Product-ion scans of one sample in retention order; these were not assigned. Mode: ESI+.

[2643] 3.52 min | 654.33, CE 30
mz,intensity
301.48,100
264.80,44
453.93,40
70.99,38
170.54,37
208.24,37
351.22,37
51.15,36
65.41,35
54.18,35
62.85,35
163.47,35
153.54,33
86.56,33
88.73,32
73.14,32
65.12,32
80.51,32
145.82,31
77.09,31
61.86,31
57.70,31

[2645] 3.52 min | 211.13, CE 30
mz,intensity
133.65,100
63.48,97
203.90,96
81.32,95
114.88,90
161.43,87
98.18,84
72.68,83
131.82,83
155.68,82
125.93,82
181.95,82
127.98,81
68.84,81
62.69,80
81.31,80
67.67,79
95.15,78
64.75,77

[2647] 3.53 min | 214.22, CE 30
mz,intensity
85.05,100
100.88,100
201.40,92
190.75,88
63.34,83
113.18,83
84.55,79
184.05,79
57.91,78
85.63,77
111.50,76
126.52,76
102.57,74
66.81,73
165.50,71
65.26,70
51.99,69

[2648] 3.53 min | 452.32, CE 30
mz,intensity
221.92,100
301.49,51
221.90,50
65.54,32
139.18,31
74.06,28
70.07,27
162.20,25
204.96,25
435.59,25
79.88,24
69.02,24
90.33,24
77.41,23
70.73,23
64.42,23
189.26,23
193.68,23
63.79,22
94.98,22
79.16,21

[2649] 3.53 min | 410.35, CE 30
mz,intensity
223.47,100
68.09,63
95.23,60
363.86,59
108.90,58
153.74,57
107.31,56
152.87,52
111.96,52
277.03,52
338.89,50
206.98,50
114.43,49

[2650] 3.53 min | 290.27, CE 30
mz,intensity
225.13,100
84.29,61
65.28,54
67.97,53
143.07,51
73.85,50
194.13,50
140.11,49
174.60,49
65.26,48
62.74,48
185.80,47
65.28,47
267.17,45
107.00,45
50.37,44
55.92,44
67.95,43
52.78,43
50.20,42
54.30,42
81.15,42

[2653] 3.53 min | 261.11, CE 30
mz,intensity
224.21,100
80.77,42
102.10,41
53.12,40
56.10,38
71.01,36
238.77,36
156.45,35
65.39,34
112.94,34
121.43,33
88.16,33
62.96,32
95.41,32
149.53,31
201.82,31
114.94,29
63.28,29
50.23,29
81.74,28
112.90,28
65.32,28

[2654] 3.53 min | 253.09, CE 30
mz,intensity
222.95,100
245.36,33
102.60,31
73.89,30
68.09,30
65.41,30
68.11,29
80.51,29
61.60,28
68.11,28
105.36,28
171.00,28
89.92,27
67.34,27
101.35,27
55.84,27
65.39,26
82.97,26
88.45,26
92.78,26

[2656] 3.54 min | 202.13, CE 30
mz,intensity
129.68,100
62.74,97
73.94,97
130.56,94
65.37,92
200.52,88
133.11,86
90.63,86
128.37,84
162.64,84
112.11,80
51.09,78
55.63,75
56.39,73

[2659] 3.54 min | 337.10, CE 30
mz,intensity
225.64,100
58.31,69
65.38,58
62.76,57
201.50,55
124.51,55
167.45,55
84.62,55
62.83,54
292.62,54
70.87,54
77.33,54
65.43,53
70.82,52
151.31,51
170.03,50
84.35,49

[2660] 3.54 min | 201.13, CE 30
mz,intensity
69.51,100
60.95,98
77.11,97
112.59,97
65.36,92
101.34,91
80.71,89
115.80,85
63.67,83
164.11,82
62.83,78
67.16,76

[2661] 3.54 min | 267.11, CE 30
mz,intensity
221.34,100
221.33,43
94.75,25
76.69,24
68.05,23
77.29,23
68.13,23
65.47,22
90.84,21
61.68,20
126.11,20
62.89,19
106.89,19
74.08,19
73.95,19
133.44,18
52.36,18
78.60,17
65.34,17
65.17,16

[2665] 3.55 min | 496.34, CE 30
mz,intensity
224.82,100
70.95,55
156.69,52
490.17,48
287.82,48
58.62,48
296.38,47
77.28,47
193.61,47
51.09,46
62.85,46
96.61,46
56.25,46
182.46,45
109.64,44
65.39,44
427.78,43
84.25,43
62.88,43
127.07,43
99.88,42
60.41,40

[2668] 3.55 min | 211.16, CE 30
mz,intensity
65.41,100
204.05,90
68.12,89
160.23,88
80.14,87
78.71,86
77.90,83
77.94,79
84.47,78

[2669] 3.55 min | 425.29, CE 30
mz,intensity
221.76,100
221.78,58
301.50,37
63.35,31
229.14,31
51.86,31
301.48,28
355.48,27
102.77,26
286.42,26
63.38,26
209.59,26
97.12,26
379.58,25
71.61,25
313.14,25
235.66,24
99.68,24
65.97,23
134.75,23
76.27,23
63.40,22

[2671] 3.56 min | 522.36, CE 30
mz,intensity
224.54,100
417.38,53
301.49,44
452.34,44
86.47,42
68.03,42
249.50,42
60.84,40
77.19,40
75.32,40
62.83,39
65.36,38
333.53,38
62.88,37
113.15,36
60.43,34
54.69,33
58.71,31

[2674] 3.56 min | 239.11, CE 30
mz,intensity
224.91,100
134.56,57
135.25,56
82.74,52
232.14,52
127.49,51
50.29,51
182.49,50
65.31,50
76.96,49
131.14,48
191.27,48
65.30,47
125.10,47
67.99,47
128.72,46
149.54,46
80.94,46
80.65,46
65.22,46
65.30,45
105.34,44

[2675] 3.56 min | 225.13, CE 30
mz,intensity
224.89,100
63.36,92
65.77,87
93.45,80
68.39,76
225.07,73
65.94,72
142.14,69
61.27,68
60.94,67
70.31,67
54.89,67
102.34,66
161.10,66
63.39,66
115.25,66

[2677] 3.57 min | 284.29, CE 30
mz,intensity
221.30,100
68.02,22
65.43,21
64.16,21
194.79,19
102.10,19
83.16,19
169.96,18
77.29,18
58.15,17
82.72,17
73.08,17
54.71,16
54.55,16

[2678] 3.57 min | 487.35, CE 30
mz,intensity
223.83,100
73.95,33
102.35,30
306.67,30
176.74,30
327.26,29
87.92,29
126.23,29
387.65,28
166.16,28
85.22,28
408.72,26
327.68,26
151.14,25
60.77,25
77.33,25
57.55,24
62.81,24

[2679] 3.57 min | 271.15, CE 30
mz,intensity
221.43,100
71.23,16
117.06,15
237.52,15
168.60,14
62.60,14
92.15,14
102.93,14
95.85,13

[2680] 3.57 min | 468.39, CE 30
mz,intensity
301.49,100
67.97,46
62.74,38
62.72,36
204.81,36
60.33,34
398.69,33
92.56,32
127.80,31
68.00,31
62.75,30
186.62,29
77.15,29
233.03,29
73.85,29
321.60,28
95.46,28
193.90,28
65.28,28
84.30,27
196.44,27
60.47,26

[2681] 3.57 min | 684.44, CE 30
mz,intensity
274.93,100
85.13,98
400.60,90
301.50,86
87.48,85
92.93,80
600.99,79
68.16,78
155.74,76
77.87,74
93.03,73
77.99,73
97.33,73
65.93,72
103.73,70
78.10,70
77.83,68
179.92,68

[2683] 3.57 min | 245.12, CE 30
mz,intensity
222.57,100
84.68,20
61.28,20
196.35,20
219.51,19
103.31,19
121.31,19
65.16,19
74.26,19
90.56,19
98.50,18
62.32,18
54.62,17
87.16,17
62.23,17
89.05,17

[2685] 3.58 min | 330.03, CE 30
mz,intensity
221.78,100
301.48,26
52.89,24
68.01,21
291.66,21
66.19,21
68.03,21
69.56,20
58.21,20
68.48,19
73.77,19
102.17,19
83.07,17

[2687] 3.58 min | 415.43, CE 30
mz,intensity
221.85,100
301.49,32
100.39,25
303.41,25
380.02,24
61.50,22
81.46,22
113.41,22
202.72,21
91.40,21
110.71,21
330.90,21
55.76,20
68.69,20
152.70,19
60.94,19
315.77,19
125.91,19
165.32,19
75.09,18
71.84,18
67.98,18

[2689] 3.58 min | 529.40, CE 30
mz,intensity
223.77,100
67.99,43
58.41,34
497.10,34
295.29,33
383.37,33
68.10,33
157.98,31
190.69,31
122.99,31
77.56,30
65.44,29
54.94,29
87.64,28
160.39,28
228.78,27
237.14,27
487.03,26
241.89,26
65.41,26
167.94,26
62.75,25

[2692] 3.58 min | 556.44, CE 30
mz,intensity
220.77,100
301.48,24
68.19,15
145.71,14
290.55,13
141.31,13
128.75,13
77.33,12
110.55,12
74.01,12
168.39,12
97.10,12
77.25,12
471.69,12
68.15,12
65.44,12
139.25,12
106.22,11
77.46,11
80.63,11
131.82,11
86.05,10

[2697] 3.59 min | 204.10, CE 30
mz,intensity
61.34,100
74.34,95
104.13,94
119.61,91
91.69,90
81.74,89
50.02,87
80.80,83
145.38,83
65.41,82
80.49,82
78.18,81
104.73,78
57.00,77
65.48,72
65.40,71

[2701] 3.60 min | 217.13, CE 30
mz,intensity
89.32,100
51.21,95
117.87,94
59.76,94
77.27,94
198.70,89
149.89,79
158.77,77
59.43,75
77.27,74
65.33,72
62.80,72
148.86,70
50.26,68

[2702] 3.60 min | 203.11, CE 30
mz,intensity
194.74,100
62.85,80
97.02,78
137.01,78
62.07,74
65.45,72
122.53,69
124.56,67
195.71,67
65.46,67
139.31,66
111.34,64
77.33,63
62.81,63
50.36,61
65.48,60
62.86,55

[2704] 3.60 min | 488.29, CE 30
mz,intensity
223.23,100
223.21,92
301.49,65
202.93,55
70.83,53
103.78,51
62.71,51
71.23,50
296.72,50
70.86,48
153.90,48
357.73,47
84.39,46
60.96,45
186.91,45
161.40,44
65.30,44
252.11,44
147.19,44
189.71,44
86.48,43
52.87,43

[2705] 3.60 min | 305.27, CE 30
mz,intensity
223.22,100
223.20,75
146.35,50
270.07,49
210.29,47
89.35,43
93.16,42
74.64,42
92.04,41
173.91,41
81.53,39
151.47,38
177.63,36

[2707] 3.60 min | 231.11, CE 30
mz,intensity
221.08,100
71.09,17
141.18,15
62.87,13
65.53,13
63.33,13
110.20,13
68.10,13
64.76,13
68.12,13
84.22,13
77.89,13
59.53,13
77.33,13
56.94,13
174.70,13
62.89,13
102.09,12
76.24,12
126.76,12
102.29,12
90.00,12

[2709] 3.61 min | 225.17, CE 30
mz,intensity
222.38,100
102.10,26
58.83,25
68.01,23
73.04,21
62.77,20
83.62,20
65.37,20
77.25,20
65.27,20
70.96,20
84.42,20
65.39,19
56.87,19
113.00,19
187.74,18
62.83,18
88.92,18
95.83,18
103.40,18
62.98,18
178.42,17

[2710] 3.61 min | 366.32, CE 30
mz,intensity
221.01,100
301.49,32
310.21,22
277.11,19
70.95,18
91.98,17
99.49,17
157.35,17
95.96,15
97.02,15
91.06,15
98.05,15
52.60,14
53.24,13

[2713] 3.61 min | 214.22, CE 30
mz,intensity
183.89,100
148.44,94
103.39,90
71.00,88
199.49,87
96.60,86
107.21,86
150.91,82
66.19,82
54.75,79
52.76,79
195.62,76
65.38,76
77.25,74
72.93,73
65.41,71
67.65,68

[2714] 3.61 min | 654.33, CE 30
mz,intensity
221.16,100
301.49,22
68.18,19
194.66,18
124.78,17
74.08,16
65.48,16
82.80,15
71.03,15
373.86,15
65.42,15
197.17,15
71.05,14
77.41,14
84.53,14
65.46,14
62.61,14
146.82,14
110.63,14
62.83,13
399.31,13
59.21,13

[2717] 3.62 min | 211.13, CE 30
mz,intensity
152.23,100
74.54,98
56.68,94
51.16,93
147.90,90
71.46,86
56.44,85
152.23,85
58.12,82
104.09,81

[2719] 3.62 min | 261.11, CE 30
mz,intensity
221.56,100
80.85,24
65.48,19
97.44,19
107.39,17
85.10,17
77.44,17
88.39,17
110.56,16
108.80,16
68.18,16
210.09,15
62.53,15
54.11,15
65.42,14
65.27,14
62.89,14

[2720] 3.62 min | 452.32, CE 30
mz,intensity
223.47,100
97.13,38
282.83,34
136.67,33
326.74,33
73.52,31
263.55,31
294.74,31
93.93,30
279.35,29
133.11,29
164.55,28
62.67,28
57.33,28
61.80,27
62.79,26

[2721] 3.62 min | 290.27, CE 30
mz,intensity
225.14,100
68.03,66
68.05,60
148.70,59
151.91,55
65.34,55
205.37,53
79.68,53
106.30,53
68.91,52
190.14,50
62.82,49

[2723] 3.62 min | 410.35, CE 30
mz,intensity
221.90,100
221.92,47
397.10,32
215.76,27
58.82,27
396.48,26
178.29,26
63.37,26
68.66,25
74.77,24
332.32,24
60.89,24
307.31,24
134.87,24
122.14,23
64.46,23
58.80,22

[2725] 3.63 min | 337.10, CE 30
mz,intensity
224.21,100
224.20,70
259.34,66
101.24,63
204.68,61
283.67,60
137.70,59
85.25,57
140.87,56
68.11,53
102.09,53
72.06,53
167.50,50
60.57,49
62.58,49
150.72,48

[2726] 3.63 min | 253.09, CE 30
mz,intensity
222.95,100
74.03,30
80.70,27
157.49,27
147.15,26
77.76,26
102.10,25
84.41,24
52.65,24
192.33,24
157.48,24
62.79,24
62.74,24
62.00,23
179.30,23
56.00,23
65.27,21
58.74,21

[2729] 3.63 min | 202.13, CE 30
mz,intensity
60.89,100
181.29,100
77.74,90
65.86,85
87.16,83
58.27,81
76.51,80
126.25,79
77.29,79
87.98,78
179.11,76
141.48,75
60.91,72
59.77,72
119.79,71
53.47,70
58.71,67

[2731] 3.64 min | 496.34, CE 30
mz,intensity
225.64,100
442.88,53
65.32,52
51.82,50
240.71,49
236.97,48
131.15,48
78.99,47
73.95,46
119.77,46
66.71,46
346.70,46
220.09,45
287.64,45
65.94,44
181.78,43
66.72,43
94.77,42
57.65,42
50.66,41
50.10,40
56.63,39

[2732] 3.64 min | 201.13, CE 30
mz,intensity
147.24,100
70.94,96
113.92,89
84.26,86
130.62,85
55.27,85
71.02,85
68.14,84
71.86,83
76.81,83
63.98,82
82.55,79
155.47,79
77.24,78
89.49,76

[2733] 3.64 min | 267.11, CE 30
mz,intensity
221.35,100
221.33,51
117.86,21
215.10,21
68.12,21
101.43,21
85.21,20
249.66,20
74.24,20
76.41,20
62.95,19
84.14,19
100.95,19
53.81,18
77.23,18
65.26,18
65.35,18

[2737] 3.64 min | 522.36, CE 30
mz,intensity
224.82,100
62.89,53
68.13,52
84.50,47
68.14,41
155.59,41
68.11,38
65.42,38
74.03,38
81.74,38
425.40,37
53.28,37
159.64,37
256.17,37
144.45,36
198.97,35
314.48,34
350.04,33
66.82,31

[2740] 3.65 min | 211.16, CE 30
mz,intensity
164.91,100
141.13,97
102.10,94
65.47,94
52.02,91
66.68,91
133.30,89
52.05,86
53.86,86
169.26,83
188.15,83
97.32,82
121.77,81
57.17,80
59.21,80
64.40,79
86.14,79
54.37,78
104.24,77
60.56,76
65.50,75
65.49,72

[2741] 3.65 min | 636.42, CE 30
mz,intensity
220.65,100
301.49,39
220.66,28
154.11,18
54.19,17
407.92,17
85.19,16
68.98,16
72.18,16
77.87,15
82.88,15
362.72,15
220.63,15
70.56,14
81.73,13
135.13,13
66.07,13
60.27,13
290.19,13
52.21,13
87.74,13
519.27,13

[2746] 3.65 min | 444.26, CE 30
mz,intensity
225.38,100
225.37,62
235.92,56
106.31,56
210.06,51
67.94,51
73.79,50
237.61,49
80.61,49
69.74,49
67.95,49
53.20,49
112.91,49
75.52,48
77.18,48
83.33,48
60.37,47
60.46,44
89.46,43
52.27,43
59.45,43

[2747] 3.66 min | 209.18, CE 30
mz,intensity
77.59,100
77.21,96
68.54,95
53.55,93
113.80,90
55.17,89
54.98,88
110.62,88
60.96,88
54.98,86
62.55,85
55.60,84
76.64,80
69.60,77
104.56,69

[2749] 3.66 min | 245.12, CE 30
mz,intensity
223.83,100
231.01,35
62.86,33
73.93,28
122.06,28
102.07,28
65.44,27
88.30,27
65.38,27
218.21,26
222.03,26
126.00,25
67.34,25
109.68,25
62.76,25
51.74,25

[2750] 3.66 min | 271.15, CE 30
mz,intensity
221.44,100
62.88,23
102.11,19
91.07,18
138.60,18
73.77,18
77.24,17
117.38,17
111.45,17
76.69,16
51.39,16
112.84,15
144.49,15
83.71,15
112.69,14
65.37,14
58.69,14
59.20,14
119.54,13

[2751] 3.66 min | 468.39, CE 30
mz,intensity
301.48,100
301.50,93
77.27,65
219.86,54
70.81,54
55.06,53
107.32,52
67.95,50
78.33,49
65.33,49
95.27,48
135.21,48
73.73,46
229.51,46
65.15,45
65.81,43
233.48,42
52.42,40
62.96,40

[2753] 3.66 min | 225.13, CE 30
mz,intensity
224.90,100
150.81,60
85.76,60
51.94,52
83.94,51
65.82,51
119.16,51
94.33,50
216.95,47
216.81,46
63.34,45
75.07,45
51.45,44
52.02,44
76.37,43

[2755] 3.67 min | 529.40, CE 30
mz,intensity
222.58,100
222.57,41
301.49,38
77.20,30
452.47,27
468.34,27
97.24,25
97.35,24
338.94,24
62.90,24
263.49,23
150.07,23
50.86,23
71.08,23
56.60,22
89.52,22
62.87,22
65.37,22
240.97,21
90.36,20

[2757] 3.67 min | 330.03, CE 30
mz,intensity
221.79,100
221.78,46
301.48,36
64.81,24
246.61,23
326.48,23
62.72,22
80.60,21

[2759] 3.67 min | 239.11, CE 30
mz,intensity
224.53,100
83.87,71
225.09,69
174.88,61
68.59,58
136.70,55
176.64,54
210.99,53
94.33,53
89.05,52
97.41,50
97.75,49
68.51,48

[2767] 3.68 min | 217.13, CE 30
mz,intensity
202.69,100
68.16,89
180.81,87
68.02,86
66.72,86
65.30,85
56.84,85
53.52,83
141.08,82
57.44,81
101.83,77
60.40,77
90.62,74
65.38,73
153.65,72
65.33,72
65.35,72
52.94,71
77.32,67

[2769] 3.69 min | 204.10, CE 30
mz,intensity
68.24,100
88.57,98
119.13,91
70.92,87
52.27,86
71.61,86
100.85,83
134.49,82

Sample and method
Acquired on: Thermo Q Exactive HF-X Orbitrap
Run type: pooled QC
Method: reversed phase C30, polarity switching
Run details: chromatography: Reversed phase; Thermo Accucore C30 (150 x 2.1 mm, 2.6 µm); sample source: Plasma VLDL Fraction; sec fraction: QC Pool; material: Blood (plasma)
Study: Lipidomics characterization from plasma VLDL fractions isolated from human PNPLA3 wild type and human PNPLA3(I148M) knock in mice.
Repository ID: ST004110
